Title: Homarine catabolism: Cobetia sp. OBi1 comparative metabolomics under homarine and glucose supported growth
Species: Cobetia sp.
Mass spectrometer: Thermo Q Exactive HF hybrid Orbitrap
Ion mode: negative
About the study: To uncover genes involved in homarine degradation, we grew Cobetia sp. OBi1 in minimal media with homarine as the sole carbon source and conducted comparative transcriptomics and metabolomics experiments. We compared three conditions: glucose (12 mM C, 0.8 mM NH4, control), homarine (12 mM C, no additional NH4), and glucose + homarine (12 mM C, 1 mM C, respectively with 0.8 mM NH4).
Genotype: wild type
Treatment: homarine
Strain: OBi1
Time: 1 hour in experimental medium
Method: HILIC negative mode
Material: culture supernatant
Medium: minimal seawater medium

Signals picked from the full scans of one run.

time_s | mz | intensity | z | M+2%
1253 | 103.039 | 4.5e4 | - | -
1254 | 173.977 | 6.9e4 | - | -
1254 | 159.011 | 6.5e4 | - | -
1255 | 149.046 | 3.2e5 | - | -
1255 | 110.043 | 1.9e5 | - | -
1255 | 104.024 | 1.3e5 | - | -
1255 | 135.067 | 8.0e4 | - | -
1255 | 71.013 | 7.9e4 | - | -
1255 | 94.040 | 7.5e4 | - | -
1255 | 182.057 | 4.0e4 | - | -
1256 | 141.000 | 2.4e5 | - | -
1256 | 196.063 | 1.1e5 | - | -
1256 | 284.268 | 8.7e4 | - | -
1256 | 250.948 | 7.3e4 | - | -
1256 | 122.967 | 5.2e4 | - | -
1257 | 61.027 | 1.1e5 | - | -
1257 | 61.003 | 8.8e4 | - | -
1257 | 143.071 | 8.7e4 | - | -
1257 | 283.630 | 7.5e4 | - | -
1257 | 162.078 | 6.5e4 | - | -
1258 | 61.009 | 7.6e4 | - | -
1258 | 124.040 | 6.8e4 | - | -
1259 | 265.149 | 2.8e5 | - | -
1259 | 157.011 | 1.4e5 | - | -
1259 | 192.972 | 6.4e4 | - | -
1260 | 172.062 | 2.1e5 | - | -
1260 | 211.074 | 6.5e4 | - | -
1260 | 164.065 | 5.4e4 | - | -
1260 | 123.038 | 4.7e4 | - | -
1261 | 61.001 | 2.6e5 | - | -
1261 | 198.078 | 1.9e5 | - | -
1261 | 89.013 | 1.7e5 | - | -
1261 | 230.105 | 8.9e4 | - | -
1261 | 147.056 | 7.8e4 | - | -
1261 | 219.089 | 7.8e4 | - | -
1262 | 61.036 | 9.7e4 | - | -
1262 | 238.095 | 6.5e4 | - | -
1262 | 134.960 | 5.6e4 | - | -
1263 | 101.035 | 9.6e4 | - | -
1263 | 226.074 | 6.6e4 | - | -
1264 | 137.035 | 3.7e5 | - | -
1264 | 186.078 | 3.1e5 | - | -
1264 | 146.035 | 2.6e5 | - | -
1264 | 76.987 | 2.3e5 | - | -
1264 | 174.067 | 1.9e5 | - | -
1264 | 205.073 | 1.9e5 | - | -
1264 | 120.019 | 1.8e5 | - | -
1264 | 139.051 | 1.7e5 | - | -
1264 | 94.004 | 1.6e5 | - | -
1264 | 117.019 | 1.6e5 | - | -
1264 | 158.035 | 1.4e5 | - | -
1264 | 147.031 | 1.4e5 | - | -
1264 | 79.029 | 1.3e5 | - | -
1264 | 158.047 | 1.3e5 | - | -
1264 | 165.078 | 1.3e5 | - | -
1264 | 200.058 | 1.2e5 | - | -
1264 | 161.083 | 1.1e5 | - | -
1264 | 119.061 | 1.1e5 | - | -
1264 | 132.019 | 1.1e5 | - | -
1264 | 199.062 | 1.1e5 | - | -
1264 | 146.055 | 1.0e5 | - | -
1264 | 149.035 | 1.0e5 | - | -
1264 | 180.078 | 9.3e4 | - | -
1264 | 115.029 | 8.9e4 | - | -
1264 | 159.030 | 8.9e4 | - | -
1264 | 172.051 | 8.8e4 | - | -
1264 | 169.051 | 8.8e4 | - | -
1264 | 135.019 | 8.4e4 | - | -
1264 | 168.041 | 7.4e4 | - | -
1264 | 85.040 | 7.1e4 | - | -
1264 | 192.077 | 6.8e4 | - | -
1264 | 229.073 | 5.3e4 | - | -
1265 | 93.018 | 6.3e4 | - | -
1265 | 115.014 | 8.1e4 | - | -
1267 | 250.948 | 7.1e4 | - | -
1267 | 127.014 | 5.6e4 | - | -
1267 | 219.175 | 5.1e4 | - | -
1268 | 173.977 | 6.9e4 | - | -
1268 | 156.041 | 6.5e4 | - | -
1268 | 95.060 | 5.7e4 | - | -
1268 | 191.975 | 4.8e4 | - | -
1269 | 156.908 | 1.6e5 | - | -
1269 | 61.005 | 6.6e4 | - | -
1269 | 182.057 | 5.9e4 | - | -
1270 | 116.034 | 7.7e4 | - | -
1270 | 141.066 | 6.7e4 | - | -
1270 | 82.960 | 6.4e4 | - | -
1271 | 90.009 | 3.7e5 | - | -
1271 | 121.040 | 3.4e5 | - | -
1271 | 119.024 | 2.9e5 | - | -
1271 | 187.062 | 2.9e5 | - | -
1271 | 202.073 | 2.2e5 | - | -
1271 | 133.040 | 2.2e5 | - | -
1271 | 89.013 | 1.9e5 | - | -
1271 | 201.078 | 1.8e5 | - | -
1271 | 158.047 | 1.2e5 | - | -
1271 | 142.040 | 1.1e5 | - | -
1271 | 165.041 | 9.1e4 | - | -
1271 | 217.073 | 8.8e4 | - | -
1271 | 128.034 | 8.5e4 | - | -
1271 | 162.030 | 8.2e4 | - | -
1271 | 124.014 | 7.8e4 | - | -
1271 | 117.045 | 7.6e4 | - | -
1271 | 143.036 | 6.8e4 | - | -
1271 | 176.057 | 6.2e4 | - | -
1271 | 168.041 | 4.8e4 | - | -
1271 | 215.083 | 4.4e4 | - | -
1272 | 65.997 | 3.8e5 | - | -
1272 | 111.019 | 2.8e5 | - | -
1272 | 164.046 | 2.1e5 | - | -
1272 | 140.046 | 2.0e5 | - | -
1272 | 188.058 | 1.7e5 | - | -
1272 | 98.035 | 1.5e5 | - | -
1272 | 191.094 | 1.2e5 | - | -
1272 | 151.062 | 1.1e5 | - | -
1272 | 203.094 | 1.1e5 | - | -
1272 | 161.083 | 9.2e4 | - | -
1272 | 115.050 | 9.1e4 | - | -
1272 | 204.089 | 8.9e4 | - | -
1272 | 155.046 | 8.5e4 | - | -
1272 | 207.089 | 8.4e4 | - | -
1272 | 164.065 | 6.7e4 | - | -
1272 | 112.014 | 6.5e4 | - | -
1272 | 177.041 | 5.4e4 | - | -
1273 | 203.057 | 8.1e4 | - | -
1273 | 338.897 | 7.7e4 | - | -
1273 | 162.960 | 6.5e4 | - | -
1273 | 102.019 | 5.4e4 | - | -
1274 | 198.023 | 5.6e4 | - | -
1274 | 240.946 | 5.5e4 | - | -
1275 | 159.011 | 8.0e4 | - | -
1275 | 154.959 | 6.6e4 | - | -
1275 | 339.201 | 5.5e4 | - | -
1276 | 222.915 | 9.0e4 | - | -
1276 | 158.908 | 6.6e4 | - | -
1276 | 265.910 | 5.2e4 | - | -
1276 | 322.919 | 4.6e4 | - | -
1277 | 152.035 | 6.9e4 | - | -
1277 | 158.016 | 6.6e4 | - | -
1278 | 99.008 | 7.2e4 | - | -
1278 | 328.926 | 6.7e4 | - | -
1279 | 61.009 | 1.3e5 | - | -
1279 | 135.035 | 5.0e4 | - | -
1280 | 157.086 | 7.0e4 | - | -
1280 | 156.056 | 8.0e4 | - | -
1281 | 61.027 | 1.0e5 | - | -
1281 | 238.095 | 7.7e4 | - | -
1282 | 311.169 | 3.5e5 | - | -
1282 | 325.185 | 3.3e5 | - | -
1282 | 103.039 | 8.1e4 | - | -
1283 | 61.001 | 2.4e5 | - | -
1283 | 143.071 | 8.8e4 | - | -
1283 | 141.066 | 3.5e4 | - | -
1285 | 119.061 | 9.6e4 | - | -
1285 | 174.974 | 9.4e4 | - | -
1285 | 250.948 | 9.2e4 | - | -
1285 | 203.057 | 6.9e4 | - | -
1285 | 293.178 | 6.4e4 | - | -
1285 | 115.029 | 5.1e4 | - | -
1286 | 162.030 | 8.7e4 | - | -
1287 | 129.030 | 1.5e5 | - | -
1287 | 116.034 | 9.3e4 | - | -
1287 | 168.041 | 8.5e4 | - | -
1287 | 152.035 | 6.3e4 | - | -
1287 | 113.023 | 5.6e4 | - | -
1287 | 160.909 | 4.6e4 | - | -
1289 | 159.030 | 9.1e4 | - | -
1289 | 183.067 | 8.9e4 | - | -
1289 | 132.020 | 8.5e4 | - | -
1289 | 172.051 | 7.1e4 | - | -
1289 | 230.967 | 6.9e4 | - | -
1289 | 227.202 | 6.1e4 | - | -
1289 | 117.045 | 5.9e4 | - | -
1290 | 272.925 | 1.2e5 | - | -
1290 | 61.027 | 8.4e4 | - | -
1290 | 173.977 | 7.9e4 | - | -
1290 | 142.040 | 7.2e4 | - | -
1290 | 232.084 | 6.4e4 | - | -
1291 | 107.037 | 7.9e4 | - | -
1291 | 207.089 | 7.4e4 | - | -
1291 | 230.105 | 7.2e4 | - | -
1291 | 84.044 | 7.1e4 | - | -
1291 | 141.066 | 6.8e4 | - | -
1291 | 199.062 | 5.7e4 | - | -
1291 | 108.045 | 5.4e4 | - | -
1291 | 143.036 | 5.2e4 | - | -
1291 | 124.014 | 5.0e4 | - | -
1292 | 217.073 | 6.9e4 | - | -
1292 | 156.041 | 6.3e4 | - | -
1292 | 304.921 | 6.1e4 | - | -
1292 | 185.010 | 5.6e4 | - | -
1293 | 149.054 | 7.5e4 | - | -
1293 | 169.052 | 6.9e4 | - | -
1294 | 102.019 | 6.9e4 | - | -
1294 | 111.936 | 6.6e4 | - | -
1295 | 200.058 | 9.2e4 | - | -
1295 | 162.078 | 8.9e4 | - | -
1295 | 96.019 | 8.6e4 | - | -
1295 | 85.040 | 8.3e4 | - | -
1295 | 220.084 | 8.3e4 | - | -
1295 | 126.030 | 8.2e4 | - | -
1295 | 158.035 | 6.9e4 | - | -
1295 | 99.055 | 5.8e4 | - | -
1295 | 142.962 | 4.9e4 | - | -
1296 | 61.026 | 7.7e4 | - | -
1297 | 215.083 | 6.7e4 | - | -
1297 | 103.039 | 6.3e4 | - | -
1297 | 93.018 | 6.2e4 | - | -
1298 | 141.000 | 3.1e5 | - | -
1298 | 165.041 | 6.9e4 | - | -
1298 | 63.961 | 5.9e4 | - | -
1300 | 176.083 | 7.1e4 | - | -
1301 | 265.148 | 2.4e5 | - | -
1301 | 156.056 | 6.0e4 | - | -
1302 | 158.016 | 8.5e4 | - | -
1302 | 61.027 | 7.6e4 | - | -
1302 | 144.975 | 7.2e4 | - | -
1303 | 122.967 | 7.4e4 | - | -
1303 | 159.011 | 5.6e4 | - | -
1304 | 61.017 | 1.9e5 | - | -
1306 | 182.057 | 9.1e4 | - | -
1306 | 125.071 | 5.6e4 | - | -
1306 | 123.926 | 4.4e4 | - | -
1307 | 212.017 | 9.6e4 | - | -
1308 | 155.046 | 7.4e4 | - | -
1308 | 180.041 | 7.2e4 | - | -
1308 | 93.017 | 6.2e4 | - | -
1308 | 93.045 | 5.3e4 | - | -
1309 | 125.035 | 4.1e5 | - | -
1309 | 97.040 | 3.8e5 | - | -
1309 | 111.055 | 3.7e5 | - | -
1309 | 93.008 | 3.5e5 | - | -
1309 | 113.035 | 2.7e5 | - | -
1309 | 84.019 | 2.1e5 | - | -
1309 | 123.019 | 1.8e5 | - | -
1309 | 196.063 | 9.1e4 | - | -
1309 | 226.074 | 4.8e4 | - | -
1310 | 111.019 | 2.7e5 | - | -
1310 | 76.003 | 2.1e5 | - | -
1310 | 161.083 | 1.1e5 | - | -
1310 | 146.055 | 1.1e5 | - | -
1310 | 168.041 | 1.0e5 | - | -
1310 | 142.040 | 8.1e4 | - | -
1310 | 255.101 | 7.7e4 | - | -
1310 | 304.921 | 7.3e4 | - | -
1310 | 126.019 | 7.1e4 | - | -
1310 | 191.975 | 7.0e4 | - | -
1310 | 117.045 | 6.7e4 | - | -
1310 | 163.051 | 5.3e4 | - | -
1311 | 227.202 | 7.1e4 | - | -
1311 | 134.960 | 6.4e4 | - | -
1312 | 218.068 | 9.8e4 | - | -
1312 | 243.100 | 9.1e4 | - | -
1312 | 271.096 | 6.7e4 | - | -
1312 | 123.030 | 6.3e4 | - | -
1312 | 215.068 | 6.2e4 | - | -
1312 | 127.014 | 4.9e4 | - | -
1313 | 122.024 | 2.8e5 | - | -
1313 | 85.040 | 8.0e4 | - | -
1313 | 135.039 | 6.4e4 | - | -
1313 | 115.003 | 5.5e4 | - | -
1313 | 139.062 | 4.9e4 | - | -
1314 | 232.084 | 9.4e4 | - | -
1314 | 141.066 | 8.2e4 | - | -
1316 | 114.019 | 2.3e5 | - | -
1316 | 96.008 | 1.8e5 | - | -
1316 | 225.089 | 1.2e5 | - | -
1316 | 112.039 | 1.2e5 | - | -
1316 | 158.072 | 7.1e4 | - | -
